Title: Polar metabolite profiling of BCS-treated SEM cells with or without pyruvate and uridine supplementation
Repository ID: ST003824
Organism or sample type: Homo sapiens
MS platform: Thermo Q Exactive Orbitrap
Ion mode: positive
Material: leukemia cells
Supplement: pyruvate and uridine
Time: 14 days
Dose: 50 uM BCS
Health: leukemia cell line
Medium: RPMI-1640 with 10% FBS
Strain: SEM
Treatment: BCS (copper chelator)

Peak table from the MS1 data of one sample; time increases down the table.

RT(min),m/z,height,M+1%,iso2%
9.86,184.004,2.0e5,-,-
9.86,405.196,1.3e5,-,-
9.86,76.458,9.5e4,-,-
9.86,139.050,8.4e4,-,-
9.86,79.021,8.4e4,-,-
9.86,748.092,7.3e4,-,-
9.86,102.091,7.2e4,-,-
9.86,532.439,6.5e4,-,-
9.86,403.303,5.4e4,-,-
9.88,250.987,1.7e5,-,-
9.88,336.139,1.4e5,-,-
9.88,272.999,1.1e5,-,-
9.88,181.122,6.5e4,-,-
9.88,175.015,6.0e4,-,-
9.88,125.096,5.4e4,-,-
9.88,154.050,4.9e4,-,-
9.91,306.074,4.9e5,12,-
9.91,716.151,1.5e5,-,-
9.91,380.166,7.1e4,-,-
9.91,277.200,6.5e4,-,-
9.91,340.987,6.1e4,-,-
9.91,126.265,5.8e4,-,-
9.91,161.128,5.7e4,-,-
9.91,156.073,4.9e4,-,-
9.91,414.003,4.7e4,-,-
9.91,400.241,4.2e4,-,-
9.93,128.143,4.0e5,-,-
9.93,172.071,3.7e5,-,-
9.93,543.026,2.1e5,-,-
9.93,491.088,1.4e5,-,-
9.93,376.024,1.1e5,-,-
9.93,186.148,5.5e4,-,-
9.93,235.169,5.4e4,-,-
9.93,302.097,5.3e4,-,-
9.93,141.018,4.7e4,-,-
9.93,293.174,4.6e4,-,-
9.93,159.113,4.4e4,-,-
9.96,321.052,3.2e5,18,-
9.96,530.054,2.5e5,-,-
9.96,309.078,7.9e4,-,-
9.96,379.105,7.7e4,-,-
9.96,170.092,6.6e4,-,-
9.96,328.123,5.1e4,-,-
9.98,84.044,3.7e5,-,-
9.98,475.093,3.4e5,20,-
9.98,258.109,3.4e5,-,-
9.98,149.063,3.4e5,-,-
9.98,195.003,2.0e5,-,-
9.98,378.066,1.6e5,-,-
9.98,161.164,1.6e5,-,-
9.98,271.103,1.0e5,-,-
9.98,196.060,9.5e4,-,-
9.98,140.010,9.4e4,-,-
9.98,478.097,7.4e4,-,-
9.98,131.162,7.3e4,-,-
9.98,228.097,6.6e4,-,-
9.98,538.163,5.9e4,-,-
9.98,203.175,5.3e4,-,-
9.98,89.079,5.1e4,-,-
9.98,136.039,4.2e4,-,-
10.01,758.212,1.2e5,-,-
10.01,134.117,9.9e4,-,-
10.01,529.046,9.0e4,-,-
10.01,138.091,7.5e4,-,-
10.01,310.111,7.5e4,-,-
10.01,134.081,5.8e4,-,-
10.01,123.100,5.5e4,-,-
10.01,133.101,5.1e4,-,-
10.01,708.505,5.0e4,-,-
10.01,272.185,4.7e4,-,-
10.03,214.071,1.4e5,-,-
10.03,444.377,1.2e5,-,-
10.03,448.046,1.1e5,-,-
10.03,193.158,6.7e4,-,-
10.03,431.382,6.4e4,-,-
10.03,190.071,5.4e4,-,-
10.03,457.302,5.3e4,-,-
10.03,162.112,4.9e4,-,-
10.06,284.196,1.0e5,-,-
10.06,234.108,7.4e4,-,-
10.06,436.339,6.0e4,-,-
10.06,200.055,5.3e4,-,-
10.06,219.174,4.9e4,-,-
10.06,464.371,4.5e4,-,-
10.06,164.143,4.3e4,-,-
10.08,303.081,2.6e5,-,-
10.08,205.081,2.2e5,-,-
10.08,275.134,2.1e5,-,-
10.08,167.033,1.2e5,-,-
10.08,431.070,1.1e5,-,-
10.08,231.073,1.1e5,-,-
10.08,273.119,1.0e5,-,-
10.08,167.068,9.7e4,-,-
10.08,235.056,8.1e4,-,-
10.08,338.340,6.9e4,-,-
10.08,72.044,6.3e4,-,-
10.08,511.095,6.2e4,-,-
10.08,98.096,5.2e4,-,-
10.08,326.252,4.7e4,-,-
10.11,120.065,5.4e5,-,-
10.11,450.017,3.8e5,-,-
10.11,320.059,3.6e5,17,-
10.11,459.069,2.0e5,-,-
10.11,276.118,1.5e5,-,-
10.11,276.070,1.2e5,-,-
10.11,611.094,7.3e4,-,-
10.11,167.081,7.1e4,-,-
10.11,450.004,5.8e4,-,-
10.11,855.054,5.6e4,-,-
10.11,347.023,4.6e4,-,-
10.11,300.200,4.6e4,-,-
10.11,155.129,4.5e4,-,-
10.11,230.174,3.8e4,-,-
10.11,151.075,3.8e4,-,-
10.11,274.273,3.7e4,-,-
10.13,192.050,5.6e5,-,-
10.13,320.107,4.7e5,14,-
10.13,325.041,2.9e5,-,-
10.13,215.055,1.5e5,-,-
10.13,166.076,1.2e5,-,-
10.13,359.107,9.1e4,-,-
10.13,506.012,8.3e4,-,-
10.13,97.028,7.6e4,-,-
10.13,157.133,7.5e4,-,-
10.13,384.092,6.8e4,-,-
10.13,642.028,6.6e4,-,-
10.13,269.210,6.5e4,-,-
10.13,112.050,5.6e4,-,-
10.13,270.278,5.4e4,-,-
10.13,255.074,5.2e4,-,-
10.13,178.071,5.2e4,-,-
10.13,154.086,4.8e4,-,-
10.13,146.044,4.2e4,-,-
10.13,212.212,3.9e4,-,-
10.13,833.236,3.7e4,-,-
10.16,422.034,2.5e5,-,-
10.16,174.039,2.2e5,-,-
10.16,348.068,1.6e5,-,-
10.16,323.107,1.6e5,-,-
10.16,296.063,1.4e5,-,-
10.16,451.117,1.1e5,-,-
10.16,212.043,1.0e5,-,-
10.16,428.081,1.0e5,-,-
10.16,277.102,7.9e4,-,-
10.16,491.031,7.3e4,-,-
10.16,195.138,5.5e4,-,-
10.16,156.029,5.3e4,-,-
10.16,253.066,4.7e4,-,-
10.16,129.146,4.4e4,-,-
10.16,664.453,4.0e4,-,-
10.18,405.007,4.0e5,-,-
10.18,168.065,2.9e5,-,-
10.18,213.087,1.3e5,-,-
10.18,112.039,1.1e5,-,-
10.18,791.147,6.8e4,-,-
10.18,204.082,6.0e4,-,-
10.18,209.153,5.7e4,-,-
10.18,106.086,4.0e4,-,-
10.18,112.075,3.7e4,-,-
10.21,144.065,5.0e5,-,-
10.21,191.066,5.0e5,-,-
10.21,340.026,4.7e5,9,-
10.21,625.109,2.7e5,23,-
10.21,233.026,1.9e5,-,-
10.21,126.055,1.6e5,-,-
10.21,178.122,1.3e5,-,-
10.21,646.040,1.2e5,-,-
10.21,224.076,1.2e5,-,-
10.21,260.052,1.0e5,-,-
10.21,337.030,1.0e5,-,-
10.21,255.008,9.8e4,-,-
10.21,322.016,9.3e4,-,-
10.21,305.144,7.3e4,-,-
10.21,336.022,6.4e4,-,-
10.21,174.998,5.1e4,-,-
10.21,128.034,5.0e4,-,-
10.21,322.123,4.8e4,-,-
10.21,448.348,4.7e4,-,-
10.23,136.061,5.3e5,-,-
10.23,615.148,1.5e5,-,-
10.23,324.057,1.2e5,-,-
10.23,426.988,8.6e4,-,-
10.23,186.062,5.9e4,-,-
10.23,310.221,5.0e4,-,-
10.23,265.102,5.0e4,-,-
10.23,118.065,4.8e4,-,-
10.23,209.077,4.8e4,-,-
10.23,103.131,4.7e4,-,-
10.23,87.104,4.6e4,-,-
10.23,129.018,4.1e4,-,-
10.23,70.007,3.7e4,-,-
10.26,230.065,2.8e5,-,-
10.26,652.048,2.2e5,23,-
10.26,360.112,1.4e5,-,-
10.26,255.064,9.7e4,-,-
10.26,236.998,4.2e4,-,-
10.26,325.075,4.2e4,-,-
10.26,137.096,4.1e4,-,-
10.28,338.118,4.8e4,-,-
10.28,351.042,4.5e4,-,-
